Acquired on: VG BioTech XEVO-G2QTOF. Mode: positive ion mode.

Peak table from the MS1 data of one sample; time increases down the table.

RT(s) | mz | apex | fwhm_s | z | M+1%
584 | 253.214 | 1.4e2 | 1 | - | -
584 | 101.071 | 1.3e2 | 2 | - | -
584 | 90.497 | 1.3e2 | 2 | - | -
584 | 163.039 | 2.7e2 | 3 | - | -
584 | 354.408 | 2.6e2 | 1 | - | -
585 | 226.178 | 1.9e2 | 1 | - | -
585 | 171.148 | 1.7e2 | 3 | - | -
585 | 131.530 | 1.6e2 | 1 | - | -
585 | 142.122 | 3.3e2 | 2 | - | -
585 | 128.105 | 1.8e2 | 5 | - | -
585 | 130.007 | 1.4e2 | 2 | - | -
585 | 225.191 | 1.6e2 | 2 | - | -
585 | 90.505 | 5.6e2 | 4 | - | -
585 | 131.534 | 3.7e2 | 1 | - | -
585 | 284.902 | 1.9e2 | 2 | - | -
585 | 190.960 | 1.8e2 | 3 | - | -
585 | 279.237 | 1.3e2 | 7 | - | -
586 | 91.503 | 2.6e2 | 1 | - | -
586 | 176.092 | 1.8e2 | 5 | - | -
586 | 188.957 | 1.3e2 | 2 | - | -
586 | 158.002 | 1.3e2 | 4 | - | -
586 | 140.995 | 2.7e2 | 3 | - | -
586 | 279.227 | 1.4e2 | 3 | - | -
586 | 148.058 | 1.4e2 | 1 | - | -
587 | 158.960 | 2.0e2 | 4 | - | -
587 | 160.983 | 1.5e2 | 5 | - | -
588 | 255.239 | 1.8e2 | 4 | - | -
588 | 381.078 | 1.6e2 | 4 | - | -
588 | 169.082 | 1.5e2 | 3 | - | -
588 | 114.018 | 1.3e2 | 5 | - | -
589 | 128.108 | 1.3e2 | 4 | - | -
589 | 147.934 | 1.2e2 | 4 | - | -
589 | 226.177 | 1.3e2 | 4 | - | -
590 | 455.288 | 2.1e2 | 6 | - | -
590 | 190.958 | 1.3e2 | 2 | - | -
590 | 140.995 | 2.6e2 | 10 | - | -
590 | 131.531 | 1.8e2 | 3 | - | -
590 | 498.341 | 1.6e2 | 4 | - | -
590 | 102.124 | 1.4e2 | 3 | - | -
591 | 255.229 | 3.2e2 | 3 | 1 | 26
591 | 284.904 | 1.5e2 | 2 | - | -
591 | 113.101 | 1.3e2 | 6 | - | -
591 | 182.962 | 1.4e2 | 3 | - | -
592 | 281.243 | 1.8e2 | 5 | - | -
592 | 110.018 | 1.7e2 | 2 | - | -
592 | 186.980 | 3.8e2 | 14 | - | -
592 | 91.504 | 2.3e2 | 3 | - | -
593 | 255.237 | 2.1e2 | 3 | - | -
593 | 140.998 | 1.8e2 | 4 | - | -
593 | 523.355 | 1.4e2 | 1 | - | -
594 | 91.501 | 1.6e2 | 3 | - | -
594 | 283.267 | 1.4e2 | 5 | - | -
595 | 277.212 | 2.4e2 | 2 | - | -
595 | 182.963 | 1.5e2 | 1 | - | -
595 | 132.532 | 1.5e2 | 2 | - | -
596 | 147.929 | 2.3e2 | 4 | - | -
596 | 147.933 | 1.3e2 | 3 | - | -
596 | 188.956 | 2.3e2 | 4 | - | -
598 | 284.910 | 1.8e2 | 2 | - | -
598 | 158.990 | 1.6e2 | 6 | - | -
598 | 149.928 | 1.3e2 | 7 | - | -
598 | 127.041 | 1.3e2 | 2 | - | -
598 | 158.121 | 1.2e2 | 5 | - | -
598 | 295.231 | 1.6e2 | 1 | - | -
598 | 110.019 | 1.4e2 | 4 | - | -
598 | 91.502 | 2.8e2 | 4 | - | -
598 | 141.981 | 2.3e2 | 4 | - | -
599 | 223.987 | 2.4e2 | 3 | - | -
599 | 225.175 | 1.4e2 | 1 | - | -
599 | 335.192 | 1.3e2 | 5 | - | -
599 | 279.232 | 2.2e2 | 4 | - | -
599 | 94.045 | 2.2e2 | 4 | - | -
599 | 151.035 | 1.4e2 | 4 | - | -
599 | 284.915 | 2.2e2 | 2 | - | -
599 | 169.088 | 1.6e2 | 5 | - | -
599 | 225.161 | 1.5e2 | 1 | - | -
599 | 140.993 | 2.2e2 | 3 | - | -
600 | 106.086 | 1.6e2 | 2 | - | -
600 | 195.993 | 1.3e2 | 1 | - | -
600 | 112.519 | 3.2e2 | 5 | - | -
600 | 169.083 | 1.9e2 | 2 | - | -
600 | 147.929 | 1.7e2 | 3 | - | -
600 | 255.233 | 2.5e2 | 8 | - | -
600 | 223.983 | 1.5e2 | 2 | - | -
601 | 188.957 | 2.3e2 | 4 | - | -
601 | 130.049 | 1.9e2 | 2 | - | -
601 | 140.998 | 2.0e2 | 3 | - | -
601 | 281.245 | 1.9e2 | 3 | - | -
601 | 160.097 | 1.7e2 | 4 | - | -
601 | 225.166 | 1.4e2 | 1 | - | -
602 | 158.987 | 1.3e2 | 3 | - | -
602 | 223.987 | 2.6e2 | 2 | - | -
602 | 112.517 | 2.1e2 | 4 | - | -
602 | 143.959 | 1.4e2 | 2 | - | -
602 | 226.180 | 1.3e2 | 1 | - | -
603 | 141.981 | 1.9e2 | 1 | - | -
603 | 101.071 | 1.6e2 | 5 | - | -
603 | 148.061 | 1.5e2 | 3 | - | -
603 | 158.116 | 1.5e2 | 3 | - | -
603 | 132.531 | 1.4e2 | 2 | - | -
